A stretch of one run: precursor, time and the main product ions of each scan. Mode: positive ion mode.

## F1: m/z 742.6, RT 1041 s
449.4: 25%
461.4: 10%
513.6: 4%
533.4: 4%
595.6: 5%
639.6: 22%
657.0: 8%
657.6: 100%
675.5: 79%
693.8: 8%

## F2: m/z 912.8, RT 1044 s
449.3: 16%
461.4: 9%
613.6: 4%
621.6: 5%
631.6: 6%
639.6: 12%
657.6: 68%
675.5: 41%
742.6: 100%
765.6: 6%
783.5: 7%
791.8: 6%
809.6: 24%
827.7: 35%
845.8: 7%
894.7: 11%

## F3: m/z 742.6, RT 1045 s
449.3: 20%
461.4: 12%
621.6: 5%
639.5: 20%
657.6: 100%
675.4: 49%

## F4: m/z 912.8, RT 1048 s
449.4: 17%
461.5: 10%
613.4: 4%
621.6: 6%
631.5: 4%
639.5: 17%
657.6: 69%
675.6: 43%
742.6: 100%
765.7: 6%
783.6: 7%
791.7: 5%
809.7: 27%
827.6: 32%
845.7: 8%
894.7: 13%

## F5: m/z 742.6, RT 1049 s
407.4: 4%
449.3: 22%
461.4: 16%
639.6: 19%
657.6: 100%
675.6: 47%

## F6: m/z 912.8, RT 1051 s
449.4: 19%
461.5: 8%
531.3: 3%
613.5: 5%
621.6: 6%
631.5: 6%
639.5: 18%
657.5: 77%
675.5: 44%
742.6: 100%
765.6: 5%
783.6: 6%
791.7: 3%
809.7: 27%
827.7: 30%
845.7: 9%
894.8: 13%

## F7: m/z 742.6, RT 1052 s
431.4: 4%
447.4: 4%
449.4: 34%
461.5: 13%
531.3: 3%
621.5: 7%
639.6: 20%
657.6: 100%
675.6: 56%
693.5: 3%

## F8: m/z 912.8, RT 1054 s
449.4: 20%
461.5: 8%
613.6: 5%
621.6: 9%
631.6: 4%
639.6: 12%
657.5: 65%
675.5: 42%
742.6: 100%
765.6: 3%
783.6: 5%
791.7: 5%
809.7: 30%
827.7: 29%
845.7: 7%
894.7: 10%

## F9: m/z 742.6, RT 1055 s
449.3: 22%
461.5: 14%
621.5: 5%
639.6: 19%
657.6: 100%
675.0: 3%
675.6: 40%

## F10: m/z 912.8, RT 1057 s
449.3: 20%
461.4: 10%
613.5: 7%
621.5: 6%
631.6: 6%
639.5: 17%
657.5: 70%
675.5: 44%
742.6: 100%
765.7: 6%
783.6: 12%
791.6: 6%
809.7: 26%
827.7: 34%
845.6: 7%
894.8: 17%

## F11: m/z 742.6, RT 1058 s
407.3: 6%
449.4: 25%
461.5: 9%
595.4: 3%
621.6: 10%
639.6: 17%
657.5: 100%
675.5: 68%
693.7: 5%

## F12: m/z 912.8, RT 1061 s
449.4: 15%
461.3: 8%
613.6: 5%
621.6: 5%
631.5: 3%
639.5: 20%
657.5: 70%
675.4: 44%
742.6: 100%
765.6: 6%
783.6: 10%
791.7: 4%
809.7: 30%
827.7: 42%
845.7: 11%
894.8: 11%

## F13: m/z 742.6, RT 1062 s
407.3: 3%
449.5: 20%
461.4: 11%
613.6: 3%
621.6: 5%
639.6: 17%
657.5: 100%
675.5: 57%
693.6: 5%

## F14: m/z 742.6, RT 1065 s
431.4: 3%
443.5: 8%
447.3: 4%
449.3: 34%
461.4: 14%
479.6: 5%
531.2: 8%
533.4: 5%
621.5: 9%
639.6: 33%
657.5: 100%
675.0: 4%
675.6: 52%
693.5: 4%

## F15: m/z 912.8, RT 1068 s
449.3: 19%
461.4: 10%
613.6: 3%
621.6: 6%
631.5: 5%
639.5: 15%
657.5: 69%
675.5: 40%
742.6: 100%
765.7: 7%
783.7: 8%
791.7: 4%
809.7: 24%
827.7: 41%
845.7: 10%
894.7: 16%

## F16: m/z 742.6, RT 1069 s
449.4: 21%
461.4: 17%
621.6: 5%
639.4: 16%
657.6: 100%
675.5: 57%

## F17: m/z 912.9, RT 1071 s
449.3: 21%
461.5: 8%
515.5: 3%
613.6: 4%
621.5: 6%
631.6: 6%
639.5: 17%
657.5: 76%
675.5: 48%
742.6: 100%
765.6: 6%
783.6: 7%
791.7: 4%
809.6: 28%
827.6: 34%
845.7: 13%
894.6: 13%

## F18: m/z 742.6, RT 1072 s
449.4: 25%
461.4: 17%
481.4: 4%
621.4: 5%
639.6: 20%
657.6: 100%
675.6: 50%
693.5: 4%

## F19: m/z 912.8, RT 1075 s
449.3: 20%
461.4: 6%
613.6: 3%
621.5: 5%
631.5: 4%
639.5: 20%
657.5: 78%
675.5: 43%
742.6: 100%
765.6: 4%
783.6: 9%
791.6: 5%
809.6: 28%
827.7: 36%
845.8: 8%
894.7: 11%

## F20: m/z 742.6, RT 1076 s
449.3: 22%
461.4: 18%
621.7: 5%
639.5: 20%
657.6: 100%
675.4: 41%
693.6: 3%

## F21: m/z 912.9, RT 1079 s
449.3: 20%
461.3: 7%
613.5: 7%
621.6: 6%
631.6: 5%
639.6: 15%
657.6: 69%
675.6: 41%
742.6: 100%
765.7: 4%
783.7: 7%
791.6: 4%
809.7: 26%
827.6: 38%
845.7: 9%
894.8: 12%

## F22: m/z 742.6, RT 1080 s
449.4: 24%
461.5: 19%
487.4: 5%
531.5: 5%
621.4: 5%
639.6: 16%
657.6: 100%
675.6: 62%
693.6: 4%
724.7: 4%

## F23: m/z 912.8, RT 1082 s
449.4: 20%
461.3: 8%
613.5: 4%
621.6: 5%
631.4: 3%
639.6: 20%
657.6: 67%
675.4: 43%
742.6: 100%
765.7: 6%
783.6: 8%
791.6: 5%
809.8: 23%
827.6: 39%
845.7: 9%
894.6: 10%

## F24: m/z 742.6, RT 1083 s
349.2: 5%
449.4: 25%
461.4: 13%
531.5: 3%
621.7: 5%
639.5: 26%
657.5: 100%
675.5: 65%
693.6: 5%

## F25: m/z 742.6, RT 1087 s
389.3: 3%
449.4: 21%
461.4: 12%
639.6: 22%
657.6: 100%
674.9: 9%
675.7: 48%
693.5: 5%

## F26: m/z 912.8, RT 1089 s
449.3: 25%
461.5: 10%
621.6: 6%
631.5: 5%
639.7: 16%
657.6: 75%
675.5: 41%
742.6: 100%
765.7: 5%
783.6: 5%
791.6: 5%
809.7: 23%
827.7: 33%
845.6: 6%
894.6: 15%

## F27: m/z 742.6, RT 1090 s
389.2: 4%
429.4: 3%
447.4: 5%
449.4: 24%
461.5: 14%
621.4: 4%
639.5: 22%
657.5: 100%
675.6: 54%

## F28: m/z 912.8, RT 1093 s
443.5: 4%
449.4: 20%
461.4: 10%
613.6: 5%
621.6: 7%
631.7: 4%
639.7: 15%
657.5: 74%
675.5: 41%
742.6: 100%
765.6: 6%
783.5: 9%
791.7: 9%
809.6: 26%
827.6: 32%
845.7: 8%
894.7: 16%

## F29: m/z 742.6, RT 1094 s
449.4: 26%
461.4: 19%
531.5: 6%
621.6: 6%
639.6: 23%
657.5: 100%
675.5: 53%

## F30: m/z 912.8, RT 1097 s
449.4: 18%
461.4: 9%
613.7: 4%
621.6: 5%
631.6: 6%
639.5: 16%
657.5: 71%
675.6: 44%
742.6: 100%
765.6: 6%
783.6: 11%
791.6: 7%
809.7: 24%
827.6: 34%
845.7: 9%
894.6: 12%

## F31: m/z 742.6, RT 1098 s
449.3: 24%
461.4: 12%
531.3: 4%
579.6: 3%
621.7: 4%
639.6: 26%
657.6: 100%
675.5: 62%

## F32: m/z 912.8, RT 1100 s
449.4: 17%
461.4: 8%
613.6: 5%
621.7: 7%
631.5: 5%
639.6: 16%
657.6: 67%
675.5: 44%
742.5: 100%
765.6: 4%
783.6: 8%
791.7: 6%
809.6: 28%
827.7: 37%
845.6: 8%
894.7: 17%

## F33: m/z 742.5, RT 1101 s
429.5: 3%
443.2: 4%
449.4: 25%
461.5: 11%
621.6: 4%
639.5: 19%
657.6: 100%
675.5: 52%

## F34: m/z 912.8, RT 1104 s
449.4: 24%
461.5: 10%
613.7: 4%
621.5: 5%
631.6: 4%
639.5: 21%
657.6: 75%
675.6: 37%
742.6: 100%
783.6: 8%
791.6: 5%
809.6: 25%
827.7: 36%
845.8: 11%
894.6: 11%

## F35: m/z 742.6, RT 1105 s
447.4: 4%
449.4: 30%
461.5: 18%
621.7: 6%
639.5: 11%
657.6: 100%
675.5: 44%
693.6: 3%

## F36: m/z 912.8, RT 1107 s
449.3: 21%
461.3: 8%
613.7: 6%
621.6: 5%
631.6: 4%
639.5: 15%
657.5: 71%
675.4: 46%
742.6: 100%
765.7: 7%
783.6: 10%
791.7: 6%
809.7: 27%
827.6: 35%
845.6: 7%
894.6: 15%

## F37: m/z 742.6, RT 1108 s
449.4: 29%
461.5: 16%
595.4: 3%
639.6: 20%
657.6: 100%
675.5: 52%
693.5: 3%

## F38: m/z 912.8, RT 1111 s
443.5: 3%
449.4: 19%
461.4: 10%
613.5: 5%
621.6: 6%
631.5: 5%
639.6: 18%
657.5: 78%
675.5: 52%
742.6: 100%
783.5: 9%
791.7: 5%
809.6: 26%
827.6: 37%
845.7: 12%
894.7: 14%

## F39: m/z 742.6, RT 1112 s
449.4: 25%
461.4: 15%
621.7: 8%
639.6: 21%
657.5: 100%
675.5: 57%
693.6: 4%

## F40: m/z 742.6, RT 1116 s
449.4: 29%
461.4: 10%
531.3: 5%
621.9: 4%
639.5: 11%
657.5: 100%
675.0: 4%
675.6: 55%

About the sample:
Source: Celastrus orbiculatus
MS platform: Thermo LTQ
Study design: Fractions and isolated compounds from Celastrus orbiculatus were analysed by mass spectrometry, focusing on dihydroagarofuran sesquiterpenoids. No comparison between experimental groups is defined.
Project: 20200424 Celastrace orbiculatus CBNU
